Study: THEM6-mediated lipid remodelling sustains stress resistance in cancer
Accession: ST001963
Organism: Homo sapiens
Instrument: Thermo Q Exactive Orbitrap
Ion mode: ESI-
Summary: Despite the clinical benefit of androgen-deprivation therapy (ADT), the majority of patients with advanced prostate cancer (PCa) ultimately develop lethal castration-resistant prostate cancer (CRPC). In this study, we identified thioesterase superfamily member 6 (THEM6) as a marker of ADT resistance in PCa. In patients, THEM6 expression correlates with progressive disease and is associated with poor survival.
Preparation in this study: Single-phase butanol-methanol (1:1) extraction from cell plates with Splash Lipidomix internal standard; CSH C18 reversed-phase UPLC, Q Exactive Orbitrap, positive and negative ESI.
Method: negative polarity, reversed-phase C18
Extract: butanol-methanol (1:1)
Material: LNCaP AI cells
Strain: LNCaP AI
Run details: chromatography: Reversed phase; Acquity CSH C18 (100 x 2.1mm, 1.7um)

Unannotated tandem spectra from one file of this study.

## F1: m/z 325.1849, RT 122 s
183.0119 22
325.1843 999

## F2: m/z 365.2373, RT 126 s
96.9602 29
158.0644 20
232.7878 21
317.3926 21
365.2367 999

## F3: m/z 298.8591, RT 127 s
66.9232 831
68.3757 851
72.1662 999
78.2963 842
79.7066 720
80.3651 826
225.6143 951

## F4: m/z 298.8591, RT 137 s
78.0978 884
208.0720 999

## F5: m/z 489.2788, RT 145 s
96.9695 190
176.9360 184
194.9467 968
283.1106 999
292.9236 92

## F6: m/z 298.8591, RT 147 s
71.9152 614
74.9921 633
81.9716 636
136.1029 663
153.0656 743
153.8990 720
207.8111 838
213.1079 860
252.0152 999
298.8564 837

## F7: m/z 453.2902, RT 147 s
56.2197 18
57.7423 17
78.8399 18
96.9602 34
128.1983 24
157.2336 20
210.6739 23
453.2896 999

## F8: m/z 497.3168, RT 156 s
62.0143 32
96.9608 37
232.0249 41
245.0907 35
497.3163 999

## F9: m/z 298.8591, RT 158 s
189.9786 930
244.7929 887
262.2231 999

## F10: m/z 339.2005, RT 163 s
82.9073 24
136.9312 28
339.1999 999

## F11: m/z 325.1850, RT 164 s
67.9766 9
108.8807 8
111.9688 9
117.0410 9
119.8620 9
183.0127 10
325.1846 999

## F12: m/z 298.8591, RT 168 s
50.1934 600
52.4452 681
59.3971 731
62.1386 719
81.4695 849
83.2051 826
87.8712 994
183.4102 999
